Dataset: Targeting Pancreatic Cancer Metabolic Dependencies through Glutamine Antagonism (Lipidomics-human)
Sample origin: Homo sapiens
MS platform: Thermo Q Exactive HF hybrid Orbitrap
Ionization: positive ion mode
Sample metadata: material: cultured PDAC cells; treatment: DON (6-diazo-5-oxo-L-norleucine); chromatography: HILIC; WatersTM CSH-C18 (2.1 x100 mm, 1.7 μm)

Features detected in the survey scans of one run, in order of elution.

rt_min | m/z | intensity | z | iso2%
10.82 | 401.1389 | 3.9e4 | - | -
10.82 | 419.0625 | 3.8e4 | - | -
10.82 | 432.1703 | 3.7e4 | - | -
10.82 | 121.4224 | 3.5e4 | - | -
10.82 | 515.2119 | 3.3e4 | - | -
10.82 | 113.1158 | 3.3e4 | - | -
10.82 | 77.7582 | 2.6e4 | - | -
10.82 | 212.9852 | 2.6e4 | - | -
10.82 | 71.0730 | 2.5e4 | - | -
10.82 | 384.0647 | 2.4e4 | - | -
10.84 | 121.5085 | 1.7e5 | - | -
10.84 | 537.1939 | 1.6e5 | - | -
10.84 | 330.1390 | 1.5e5 | 1 | -
10.84 | 77.7411 | 1.4e5 | - | -
10.84 | 421.1312 | 1.1e5 | - | -
10.84 | 491.1793 | 8.5e4 | 1 | -
10.84 | 77.7298 | 7.8e4 | - | -
10.84 | 283.1102 | 7.7e4 | - | -
10.84 | 77.7752 | 6.7e4 | - | -
10.84 | 262.1030 | 6.4e4 | - | -
10.84 | 121.5072 | 5.6e4 | - | -
10.84 | 71.0736 | 5.6e4 | - | -
10.84 | 121.4631 | 5.5e4 | - | -
10.84 | 77.7693 | 5.5e4 | - | -
10.84 | 259.0204 | 5.2e4 | - | -
10.84 | 257.2047 | 5.2e4 | - | -
10.84 | 411.0636 | 4.8e4 | - | -
10.84 | 121.4614 | 3.2e4 | - | -
10.84 | 123.0803 | 3.1e4 | - | -
10.84 | 77.7374 | 3.0e4 | - | -
10.84 | 213.0941 | 2.6e4 | - | -
10.84 | 297.5543 | 2.6e4 | - | -
10.84 | 121.4845 | 2.5e4 | - | -
10.84 | 121.4949 | 2.4e4 | - | -
10.84 | 210.5666 | 2.3e4 | - | -
10.84 | 67.1907 | 2.3e4 | - | -
10.84 | 215.9275 | 2.2e4 | - | -
10.84 | 274.0707 | 2.2e4 | - | -
10.87 | 121.4669 | 1.9e5 | - | -
10.87 | 361.0868 | 1.6e5 | - | -
10.87 | 121.0629 | 1.2e5 | - | -
10.87 | 74.0721 | 1.2e5 | - | -
10.87 | 428.0360 | 1.2e5 | - | -
10.87 | 121.4889 | 1.1e5 | - | -
10.87 | 280.0052 | 1.1e5 | - | -
10.87 | 102.0736 | 1.1e5 | - | -
10.87 | 74.0491 | 1.0e5 | - | -
10.87 | 77.7303 | 9.8e4 | - | -
10.87 | 485.9609 | 9.1e4 | - | -
10.87 | 121.4451 | 9.0e4 | - | -
10.87 | 121.5328 | 8.6e4 | - | -
10.87 | 347.6029 | 5.7e4 | - | -
10.87 | 125.9538 | 5.4e4 | - | -
10.87 | 286.5636 | 5.1e4 | - | -
10.87 | 203.2751 | 4.8e4 | - | -
10.87 | 104.0885 | 4.7e4 | - | -
10.87 | 77.7192 | 4.5e4 | - | -
10.87 | 77.7388 | 4.3e4 | - | -
10.87 | 77.7530 | 4.1e4 | - | -
10.87 | 240.0994 | 4.0e4 | - | -
10.87 | 155.0128 | 3.8e4 | - | -
10.87 | 164.0671 | 3.6e4 | - | -
10.87 | 103.0525 | 3.5e4 | - | -
10.87 | 121.5155 | 3.4e4 | - | -
10.87 | 121.5051 | 3.2e4 | - | -
10.87 | 121.4939 | 3.1e4 | - | -
10.87 | 77.7080 | 2.8e4 | - | -
10.87 | 561.5965 | 2.7e4 | - | -
10.87 | 77.7866 | 2.7e4 | - | -
10.87 | 120.3785 | 2.7e4 | - | -
10.87 | 119.7539 | 2.6e4 | - | -
10.87 | 75.1006 | 2.6e4 | - | -
10.87 | 77.7272 | 2.6e4 | - | -
10.87 | 121.4010 | 2.6e4 | - | -
10.87 | 480.0847 | 2.2e4 | - | -
10.89 | 121.5115 | 1.7e5 | - | -
10.89 | 77.7642 | 1.6e5 | - | -
10.89 | 77.7418 | 1.5e5 | - | -
10.89 | 686.0973 | 1.2e5 | 1 | -
10.89 | 77.7758 | 9.5e4 | - | -
10.89 | 121.5334 | 8.8e4 | - | -
10.89 | 524.0570 | 7.2e4 | - | -
10.89 | 389.1789 | 6.3e4 | - | -
10.89 | 491.0769 | 5.5e4 | - | -
10.89 | 130.1423 | 5.1e4 | - | -
10.89 | 203.1716 | 5.1e4 | - | -
10.89 | 121.5137 | 5.1e4 | - | -
10.89 | 77.7194 | 5.0e4 | - | -
10.89 | 486.1391 | 4.8e4 | - | -
10.89 | 115.1233 | 4.7e4 | - | -
10.89 | 77.7614 | 3.9e4 | - | -
10.89 | 199.0390 | 3.8e4 | - | -
10.89 | 121.4989 | 3.7e4 | - | -
10.89 | 93.4764 | 2.9e4 | - | -
10.89 | 172.1446 | 2.9e4 | - | -
10.89 | 430.0376 | 2.7e4 | - | -
10.89 | 120.3792 | 2.6e4 | - | -
10.89 | 329.0046 | 2.6e4 | - | -
10.89 | 216.0350 | 2.5e4 | - | -
10.89 | 86.9668 | 2.5e4 | - | -
10.89 | 121.5027 | 2.4e4 | - | -
10.89 | 183.1940 | 2.3e4 | - | -
10.89 | 205.2298 | 2.2e4 | - | -
10.92 | 77.7423 | 1.6e5 | - | -
10.92 | 121.4694 | 1.5e5 | - | -
10.92 | 131.7454 | 6.9e4 | - | -
10.92 | 132.4097 | 5.8e4 | - | -
10.92 | 485.7880 | 4.7e4 | - | -
10.92 | 77.7535 | 4.6e4 | - | -
10.92 | 121.4241 | 4.1e4 | - | -
10.92 | 77.7705 | 3.9e4 | - | -
10.92 | 405.2083 | 3.8e4 | - | -
10.92 | 497.0398 | 3.8e4 | - | -
10.92 | 77.7986 | 3.1e4 | - | -
10.92 | 77.7602 | 2.8e4 | - | -
10.92 | 207.1242 | 2.8e4 | - | -
10.92 | 705.0720 | 2.7e4 | - | -
10.92 | 139.1231 | 2.6e4 | - | -
10.92 | 132.1841 | 2.5e4 | - | -
10.94 | 77.7308 | 9.8e4 | - | -
10.94 | 131.7170 | 9.1e4 | - | -
10.94 | 121.4907 | 9.0e4 | - | -
10.94 | 343.1640 | 6.8e4 | - | -
10.94 | 121.5013 | 3.5e4 | - | -
10.94 | 143.0109 | 2.5e4 | - | -
10.94 | 169.0399 | 2.3e4 | - | -
10.96 | 121.4678 | 1.6e5 | - | -
10.96 | 77.7650 | 1.4e5 | - | -
10.96 | 121.4908 | 1.2e5 | - | -
10.96 | 77.7429 | 8.1e4 | - | -
10.96 | 77.7310 | 7.6e4 | - | -
10.96 | 203.2752 | 5.3e4 | - | -
10.96 | 72.0562 | 4.9e4 | - | -
10.96 | 77.7322 | 3.5e4 | - | -
10.96 | 121.5235 | 2.9e4 | - | -
10.96 | 121.4721 | 2.7e4 | - | -
10.96 | 77.7713 | 2.6e4 | - | -
10.96 | 77.7792 | 2.2e4 | - | -
10.98 | 121.5127 | 1.9e5 | - | -
10.98 | 77.7765 | 9.1e4 | - | -
10.98 | 121.4461 | 8.4e4 | - | -
10.98 | 87.0795 | 5.4e4 | - | -
10.98 | 170.0327 | 4.0e4 | - | -
10.98 | 95.0862 | 2.6e4 | - | -
11.00 | 121.4887 | 9.6e4 | - | -
11.00 | 169.0285 | 3.7e4 | - | -
11.00 | 115.0505 | 3.6e4 | - | -
11.00 | 121.5214 | 3.4e4 | - | -
11.00 | 130.0866 | 2.9e4 | - | -
11.02 | 154.0589 | 1.7e5 | - | -
11.02 | 121.5103 | 1.1e5 | - | -
11.02 | 77.7646 | 1.0e5 | - | -
11.02 | 77.7406 | 7.2e4 | - | -
11.02 | 133.0521 | 5.4e4 | - | -
11.02 | 244.0604 | 5.1e4 | - | -
11.02 | 145.9856 | 4.6e4 | - | -
11.02 | 265.1444 | 2.9e4 | - | -
11.02 | 340.1536 | 2.9e4 | - | -
11.02 | 234.0214 | 2.8e4 | - | -
11.02 | 141.1387 | 2.6e4 | - | -
11.04 | 136.0484 | 1.6e5 | - | -
11.04 | 235.0803 | 1.3e5 | - | -
11.04 | 121.4703 | 4.6e4 | - | -
11.04 | 91.0526 | 4.5e4 | - | -
11.04 | 131.0818 | 3.5e4 | - | -
11.04 | 188.1032 | 3.3e4 | - | -
11.04 | 427.1232 | 2.6e4 | - | -
11.07 | 210.0551 | 1.4e5 | - | -
11.07 | 212.0383 | 7.3e4 | - | -
11.07 | 130.0632 | 7.1e4 | - | -
11.07 | 134.0190 | 5.5e4 | - | -
11.07 | 93.0594 | 2.8e4 | - | -
11.07 | 143.0397 | 2.8e4 | - | -
11.07 | 209.0212 | 2.6e4 | - | -
11.07 | 397.1121 | 2.6e4 | - | -
11.07 | 91.0549 | 2.4e4 | - | -
11.07 | 234.0121 | 2.4e4 | - | -
11.07 | 121.5346 | 2.2e4 | - | -
11.09 | 90.0708 | 1.7e5 | - | -
11.09 | 129.0922 | 1.2e5 | - | -
11.09 | 229.0496 | 2.9e4 | - | -
11.09 | 402.1600 | 2.7e4 | - | -
11.11 | 230.0959 | 1.4e5 | 1 | -
11.11 | 204.2206 | 4.5e4 | - | -
11.11 | 129.0406 | 3.1e4 | - | -
11.11 | 94.0789 | 2.7e4 | - | -
11.11 | 210.0051 | 2.7e4 | - | -
11.11 | 234.1415 | 2.6e4 | - | -
11.11 | 217.1295 | 2.6e4 | - | -
11.11 | 251.0316 | 2.2e4 | - | -
11.13 | 383.1153 | 9.4e4 | 1 | -
11.13 | 252.0776 | 7.7e4 | - | -
11.13 | 308.0649 | 4.3e4 | - | -
11.13 | 488.1282 | 3.3e4 | - | -
11.15 | 132.0503 | 2.0e5 | - | -
11.15 | 132.1052 | 1.5e5 | - | -
11.15 | 90.0406 | 1.1e5 | - | -
11.15 | 219.0266 | 6.1e4 | - | -
11.15 | 121.5132 | 5.4e4 | - | -
11.15 | 180.9784 | 5.1e4 | - | -
11.15 | 121.4700 | 3.9e4 | - | -
11.15 | 98.9759 | 3.9e4 | - | -
11.15 | 134.0450 | 2.3e4 | - | -
11.17 | 132.0498 | 1.8e5 | - | -
11.17 | 122.0848 | 8.5e4 | - | -
11.17 | 128.9539 | 7.3e4 | - | -
11.17 | 307.0262 | 5.5e4 | - | -
11.17 | 257.0742 | 4.6e4 | - | -
11.17 | 200.0231 | 3.1e4 | - | -
11.19 | 140.0021 | 2.0e5 | - | -
11.19 | 180.9786 | 6.1e4 | - | -
11.19 | 158.9966 | 3.8e4 | - | -
11.19 | 212.0533 | 3.5e4 | - | -
11.19 | 85.0893 | 3.0e4 | - | -
11.19 | 219.0177 | 2.7e4 | - | -
11.19 | 200.0444 | 2.3e4 | - | -
11.22 | 181.0287 | 1.0e5 | - | -
11.22 | 193.0950 | 1.0e5 | - | -
11.22 | 236.0727 | 7.8e4 | - | -
11.22 | 281.0298 | 5.6e4 | - | -
11.22 | 391.1011 | 4.1e4 | - | -
11.22 | 302.0706 | 2.5e4 | - | -
11.22 | 328.0372 | 2.4e4 | - | -
11.24 | 172.0607 | 5.8e4 | - | -
11.24 | 295.1019 | 4.6e4 | - | -
11.24 | 546.1826 | 3.8e4 | - | -
11.24 | 93.6025 | 3.5e4 | - | -
11.24 | 337.0990 | 2.8e4 | - | -
11.24 | 73.0768 | 2.6e4 | - | -
11.26 | 169.9860 | 1.7e5 | - | -
11.26 | 90.0920 | 1.4e5 | - | -
11.26 | 344.0316 | 7.9e4 | - | -
11.26 | 406.1311 | 7.8e4 | - | -
11.26 | 212.0408 | 6.1e4 | - | -
11.26 | 125.9974 | 5.5e4 | - | -
11.26 | 467.1360 | 5.0e4 | - | -
11.26 | 203.1722 | 4.5e4 | - | -
11.29 | 385.0027 | 3.6e4 | - | -
11.29 | 376.1281 | 2.7e4 | - | -
11.31 | 152.0319 | 2.0e5 | - | -
11.31 | 92.0171 | 5.0e4 | - | -
11.31 | 413.9972 | 3.0e4 | - | -
11.31 | 127.0206 | 2.7e4 | - | -
11.31 | 112.0233 | 2.2e4 | - | -
11.33 | 147.1099 | 2.0e5 | 1 | -
11.33 | 185.0325 | 1.1e5 | - | -
11.33 | 202.0713 | 5.6e4 | - | -
11.33 | 108.0118 | 5.2e4 | - | -
11.33 | 330.0098 | 3.2e4 | - | -
11.33 | 398.0326 | 2.2e4 | - | -
11.36 | 147.0456 | 1.5e5 | - | -
11.36 | 132.1020 | 1.4e5 | - | -
11.36 | 121.5099 | 1.0e5 | - | -
11.36 | 77.7412 | 8.8e4 | - | -
11.36 | 246.0220 | 7.2e4 | - | -
11.36 | 358.1702 | 6.5e4 | - | -
11.36 | 167.0488 | 5.5e4 | - | -
11.36 | 127.0216 | 5.3e4 | - | -
11.36 | 204.9954 | 5.1e4 | - | -
11.36 | 495.0185 | 3.4e4 | - | -
11.36 | 191.0404 | 3.2e4 | - | -
11.36 | 225.0537 | 3.2e4 | - | -
11.38 | 471.0520 | 7.8e4 | - | -
11.38 | 77.7643 | 7.2e4 | - | -
11.38 | 226.0495 | 5.2e4 | - | -
11.38 | 126.0484 | 4.7e4 | - | -
11.38 | 477.0689 | 3.9e4 | - | -
11.38 | 125.0825 | 3.8e4 | - | -
11.38 | 118.1229 | 3.2e4 | - | -
11.40 | 148.0732 | 1.7e5 | - | -
11.40 | 121.4670 | 1.2e5 | - | -
11.40 | 411.0307 | 4.3e4 | - | -
11.40 | 144.0770 | 3.9e4 | - | -
11.40 | 165.9826 | 3.7e4 | - | -
11.40 | 493.0338 | 3.5e4 | - | -
11.40 | 344.2276 | 2.5e4 | - | -
11.43 | 142.0323 | 7.6e4 | - | -
11.43 | 346.0373 | 7.5e4 | - | -
11.43 | 252.1075 | 6.1e4 | - | -
11.43 | 252.0728 | 4.0e4 | - | -
11.43 | 77.7188 | 3.6e4 | - | -
11.43 | 106.0867 | 3.4e4 | - | -
11.43 | 85.0521 | 3.0e4 | - | -
11.43 | 243.2064 | 2.5e4 | - | -
11.45 | 307.9931 | 2.0e5 | - | -
11.45 | 309.0893 | 1.5e5 | - | -
11.45 | 131.0471 | 1.2e5 | - | -
11.45 | 77.7758 | 8.4e4 | - | -
11.45 | 373.9996 | 8.4e4 | - | -
11.45 | 76.0222 | 6.8e4 | - | -
11.45 | 103.9559 | 6.7e4 | - | -
11.45 | 100.0221 | 4.5e4 | - | -
11.45 | 541.1599 | 4.0e4 | - | -
11.45 | 129.6985 | 3.9e4 | - | -
11.45 | 329.9643 | 3.7e4 | - | -
11.45 | 107.0608 | 3.5e4 | - | -
11.45 | 130.4027 | 3.5e4 | - | -
11.45 | 112.0397 | 3.5e4 | - | -
11.45 | 146.6540 | 3.2e4 | - | -
11.45 | 163.1329 | 2.8e4 | - | -
11.45 | 144.9511 | 2.7e4 | - | -
11.45 | 131.0811 | 2.6e4 | - | -
11.47 | 121.4682 | 1.5e5 | - | -
11.47 | 121.5117 | 1.5e5 | - | -
11.47 | 308.1910 | 1.3e5 | - | -
11.47 | 77.7651 | 1.3e5 | - | -
11.47 | 77.7422 | 1.2e5 | - | -
11.47 | 485.9648 | 7.5e4 | - | -
11.47 | 121.4460 | 7.3e4 | - | -
11.47 | 245.0590 | 6.7e4 | - | -
11.47 | 244.1654 | 6.5e4 | - | -
11.47 | 127.1232 | 4.2e4 | - | -
11.47 | 130.0690 | 3.7e4 | - | -
11.47 | 311.0214 | 3.0e4 | - | -
11.47 | 330.1833 | 3.0e4 | - | -
11.47 | 408.0500 | 2.4e4 | - | -
11.47 | 228.2321 | 2.3e4 | - | -
11.49 | 233.0590 | 1.5e5 | - | -
11.49 | 162.0220 | 1.1e5 | - | -
11.49 | 77.7299 | 8.8e4 | - | -
11.49 | 79.0424 | 8.6e4 | - | -
11.49 | 172.0799 | 6.8e4 | - | -
11.49 | 361.1820 | 5.7e4 | - | -
11.49 | 177.0330 | 5.1e4 | - | -
11.49 | 85.0420 | 5.0e4 | - | -
11.49 | 290.0802 | 4.9e4 | - | -
11.49 | 291.0643 | 4.9e4 | - | -
11.49 | 519.1780 | 4.4e4 | - | -
11.49 | 386.0676 | 4.1e4 | - | -
11.49 | 391.9857 | 3.3e4 | - | -
11.49 | 116.0168 | 3.3e4 | - | -
11.49 | 120.0810 | 3.1e4 | - | -
11.49 | 138.0551 | 2.5e4 | - | -
11.51 | 332.0684 | 1.4e5 | - | -
11.51 | 365.1048 | 1.1e5 | - | -
11.51 | 77.7742 | 9.3e4 | - | -
11.51 | 637.1557 | 5.4e4 | - | -
11.51 | 151.0965 | 5.1e4 | - | -
11.51 | 615.1740 | 4.8e4 | - | -
11.51 | 283.1748 | 4.7e4 | - | -
11.51 | 154.1085 | 3.6e4 | - | -
11.51 | 135.1017 | 2.4e4 | - | -
11.53 | 77.7636 | 1.1e5 | - | -
11.53 | 226.0378 | 7.8e4 | - | -
11.53 | 332.0768 | 6.4e4 | - | -
11.53 | 77.7179 | 5.4e4 | - | -
11.53 | 515.0725 | 5.2e4 | - | -
11.53 | 148.4886 | 5.1e4 | - | -
11.53 | 133.0610 | 4.7e4 | - | -
11.53 | 77.7523 | 4.0e4 | - | -
11.53 | 252.9972 | 3.6e4 | - | -
11.56 | 131.0340 | 1.7e5 | - | -
11.56 | 121.4637 | 1.6e5 | - | -
11.56 | 493.0901 | 1.4e5 | 1 | -
11.56 | 77.7623 | 1.2e5 | - | -
11.56 | 80.0502 | 1.2e5 | - | -
11.56 | 117.0662 | 1.0e5 | - | -
11.56 | 212.0392 | 9.7e4 | - | -
11.56 | 517.0566 | 7.0e4 | 1 | 49
11.56 | 85.0421 | 6.4e4 | - | -
11.56 | 153.0710 | 6.1e4 | - | -
11.56 | 214.0991 | 5.3e4 | - | -
11.56 | 186.0072 | 5.2e4 | - | -
11.56 | 272.1714 | 4.9e4 | - | -
11.56 | 148.1252 | 4.9e4 | - | -
11.56 | 77.7722 | 4.7e4 | - | -
11.56 | 148.0323 | 4.6e4 | - | -
11.56 | 121.4204 | 3.9e4 | - | -
11.56 | 100.0398 | 3.0e4 | - | -
11.56 | 75.0319 | 3.0e4 | - | -
11.56 | 148.0845 | 2.6e4 | - | -
11.56 | 139.0500 | 2.3e4 | - | -
11.56 | 268.1037 | 2.3e4 | - | -
11.58 | 107.0659 | 1.8e5 | - | -
11.58 | 77.7626 | 1.7e5 | - | -
11.58 | 352.0543 | 1.1e5 | - | -
11.58 | 439.1412 | 1.1e5 | - | -
11.58 | 102.0368 | 7.8e4 | - | -
11.58 | 147.6332 | 7.2e4 | - | -
11.58 | 268.0602 | 6.8e4 | - | -
11.58 | 295.1134 | 6.1e4 | - | -
11.58 | 486.1257 | 5.9e4 | - | -
11.58 | 147.6669 | 5.8e4 | - | -
11.58 | 121.4440 | 5.3e4 | - | -
11.58 | 121.4980 | 5.1e4 | - | -
11.58 | 148.4897 | 5.0e4 | - | -
11.58 | 77.7684 | 5.0e4 | - | -
11.58 | 148.4556 | 4.7e4 | - | -
11.58 | 99.0559 | 4.6e4 | - | -
11.58 | 121.5197 | 4.4e4 | - | -
11.58 | 198.1236 | 4.1e4 | - | -
11.58 | 357.0267 | 4.1e4 | - | -
11.58 | 77.7517 | 3.9e4 | - | -
11.58 | 77.7437 | 3.3e4 | - | -
11.58 | 121.4544 | 3.1e4 | - | -
11.58 | 246.1811 | 2.9e4 | - | -
11.58 | 121.4698 | 2.9e4 | - | -
11.58 | 93.4741 | 2.8e4 | - | -
11.58 | 77.7561 | 2.8e4 | - | -
11.58 | 76.0215 | 2.8e4 | - | -
